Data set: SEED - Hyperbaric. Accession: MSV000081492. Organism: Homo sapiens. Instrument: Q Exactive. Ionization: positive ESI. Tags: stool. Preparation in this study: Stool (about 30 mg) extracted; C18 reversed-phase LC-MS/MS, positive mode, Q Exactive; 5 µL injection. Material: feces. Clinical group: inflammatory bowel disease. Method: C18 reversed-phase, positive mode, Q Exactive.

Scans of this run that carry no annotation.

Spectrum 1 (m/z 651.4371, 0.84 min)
	[129.1017]=3
	[146.0600]=4
	[188.0709]=24
	[189.0735]=3
	[205.0971]=9
	[215.0489]=3
	[217.0656]=12
	[235.0747]=3
	[243.0443]=8
	[261.0545]=100
	[262.0580]=10
	[279.0646]=38
	[316.0601]=9
	[348.1870]=3
	[402.1096]=7
	[430.1075]=9
	[447.1340]=66
	[448.1376]=14

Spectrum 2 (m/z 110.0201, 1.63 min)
	[56.9653]=10
	[72.9375]=3
	[77.9989]=5
	[79.0181]=16
	[86.0064]=4
	[87.0042]=100
	[88.0042]=3
	[88.0233]=10
	[96.0094]=13
	[97.0097]=2

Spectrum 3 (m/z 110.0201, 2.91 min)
	[56.9653]=8
	[72.9375]=2
	[77.9989]=5
	[79.0181]=10
	[86.0065]=4
	[87.0042]=100
	[88.0043]=4
	[88.0232]=7
	[96.0094]=12
	[97.0096]=3

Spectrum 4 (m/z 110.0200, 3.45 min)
	[56.9653]=7
	[72.9373]=4
	[77.9989]=5
	[79.0181]=8
	[86.0065]=4
	[87.0041]=100
	[88.0042]=5
	[88.0232]=6
	[90.9478]=2
	[96.0094]=13
	[97.0096]=4

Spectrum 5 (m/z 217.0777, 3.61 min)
	[72.0811]=2
	[144.0809]=79
	[157.0412]=20
	[200.1072]=3
	[217.0781]=100

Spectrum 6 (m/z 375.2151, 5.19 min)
	[53.3384]=4
	[54.8601]=3
	[55.5197]=4
	[59.8109]=4
	[61.1567]=4
	[72.7165]=4
	[73.7561]=4
	[90.9767]=35
	[226.2890]=5
	[231.7032]=4
	[285.6346]=5
	[375.2129]=100

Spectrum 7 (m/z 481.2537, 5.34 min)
	[56.0634]=2
	[84.0806]=2
	[86.0965]=3
	[90.9767]=44
	[110.0714]=3
	[153.1014]=2
	[435.2487]=100
	[436.2505]=15

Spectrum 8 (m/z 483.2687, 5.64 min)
	[90.9767]=63
	[437.2641]=100
	[438.2682]=12

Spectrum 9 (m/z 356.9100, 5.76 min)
	[90.9767]=100
	[158.9645]=2
	[220.9347]=66
	[288.9210]=23

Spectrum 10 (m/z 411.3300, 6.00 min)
	[60.8877]=4
	[90.0109]=4
	[90.9765]=26
	[110.8913]=5
	[129.9881]=9
	[140.0682]=10
	[356.8447]=5
	[411.3340]=100

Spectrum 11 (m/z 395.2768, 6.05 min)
	[73.0886]=1
	[73.9012]=1
	[90.9767]=3
	[95.0491]=5
	[99.0438]=6
	[125.0586]=2
	[127.0748]=1
	[129.9877]=5
	[155.0699]=15
	[259.9440]=1
	[395.2769]=100

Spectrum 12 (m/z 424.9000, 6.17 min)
	[90.9766]=100
	[220.9346]=59
	[220.9548]=3
	[288.9219]=28

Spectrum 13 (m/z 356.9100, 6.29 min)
	[90.9766]=100
	[158.9647]=2
	[220.9347]=60
	[288.9214]=24

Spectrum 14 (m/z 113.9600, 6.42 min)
	[68.0499]=6
	[71.0294]=100
	[72.9374]=32
	[80.0345]=26
	[90.0007]=25
	[90.9478]=13
	[91.0005]=16
	[96.0810]=3
	[99.0060]=18
	[100.0058]=12
	[100.0243]=4
	[108.9582]=3
	[113.9639]=3

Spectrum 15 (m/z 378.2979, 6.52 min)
	[56.8945]=2
	[57.0703]=2
	[90.9765]=9
	[164.9019]=2
	[184.8892]=4
	[319.1948]=4
	[337.2046]=16
	[355.2144]=3
	[378.2981]=100

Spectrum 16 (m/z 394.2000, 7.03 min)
	[351.1627]=18
	[353.1773]=33
	[354.1808]=2
	[369.1725]=9
	[370.1902]=4
	[371.1880]=100
	[372.1916]=12
	[394.2057]=6

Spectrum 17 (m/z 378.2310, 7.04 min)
	[57.0703]=2
	[80.9483]=2
	[90.9765]=6
	[337.2048]=47
	[338.2069]=6
	[343.2218]=5
	[355.2159]=100
	[356.2196]=13
	[373.2265]=13
	[378.2331]=6

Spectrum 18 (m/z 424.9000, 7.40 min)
	[90.9766]=100
	[121.1453]=3
	[220.9349]=73
	[288.9216]=36
	[310.0671]=3
	[337.2840]=4

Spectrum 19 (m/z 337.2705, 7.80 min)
	[74.0603]=100
	[79.8865]=4
	[176.2158]=5
	[184.8892]=48
	[189.0058]=8
	[337.2705]=56

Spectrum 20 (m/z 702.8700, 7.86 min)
	[69.8980]=5
	[90.9768]=60
	[158.9643]=67
	[162.9887]=6
	[190.2190]=6
	[196.8774]=5
	[226.9516]=100
	[362.9289]=11
	[396.1248]=7
	[544.1478]=6

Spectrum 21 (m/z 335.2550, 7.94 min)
	[68.8952]=2
	[90.9768]=18
	[93.0129]=2
	[158.9645]=9
	[189.9728]=2
	[335.2555]=100

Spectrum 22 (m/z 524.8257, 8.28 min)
	[64.0529]=4
	[90.9768]=4
	[184.8889]=100
	[202.0297]=5
	[252.8767]=77
	[282.0111]=4
	[320.8632]=46
	[321.8645]=5
	[388.8513]=7
	[442.3385]=6
	[467.5500]=5

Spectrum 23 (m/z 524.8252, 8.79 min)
	[116.8610]=5
	[184.8892]=100
	[252.8758]=59
	[320.8638]=35

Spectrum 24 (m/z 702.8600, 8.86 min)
	[57.0157]=2
	[90.9766]=38
	[158.9643]=55
	[183.7827]=2
	[226.9515]=100
	[250.0998]=3
	[359.6889]=3
	[362.9258]=17
	[379.1663]=3
	[512.7151]=3
	[520.2304]=3

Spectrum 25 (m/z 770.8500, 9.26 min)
	[90.9767]=53
	[110.9022]=3
	[111.1505]=4
	[118.0412]=4
	[150.9865]=4
	[158.9642]=62
	[226.9515]=100
	[324.2688]=5
	[362.9251]=19
	[732.3565]=4
	[753.7440]=5

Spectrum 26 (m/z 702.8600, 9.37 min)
	[90.9766]=45
	[152.1416]=3
	[158.9644]=62
	[193.1295]=3
	[226.9519]=100
	[226.9725]=6
	[362.9262]=13
	[412.0570]=4
	[420.9890]=4

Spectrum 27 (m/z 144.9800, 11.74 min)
	[62.9295]=18
	[103.9556]=10
	[121.9662]=100
	[144.9822]=5

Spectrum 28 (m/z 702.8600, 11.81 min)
	[90.9767]=56
	[158.9643]=62
	[226.9518]=100
	[294.9390]=4
	[362.9269]=12
	[430.9162]=3

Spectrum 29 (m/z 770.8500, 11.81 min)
	[90.9767]=46
	[158.9642]=56
	[226.9517]=100
	[227.9550]=2
	[294.9381]=4
	[362.9267]=16
	[430.9138]=7

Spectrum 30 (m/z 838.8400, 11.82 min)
	[90.9767]=47
	[158.9643]=59
	[226.9518]=100
	[294.9388]=3
	[362.9270]=15
	[430.9137]=10

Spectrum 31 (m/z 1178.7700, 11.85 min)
	[90.9767]=44
	[91.9306]=5
	[106.8787]=4
	[107.9543]=4
	[158.9643]=59
	[190.1827]=4
	[193.7760]=4
	[216.0346]=4
	[220.1728]=4
	[226.9518]=100
	[362.9244]=6
	[430.9168]=6
	[601.3380]=4
	[760.9360]=4
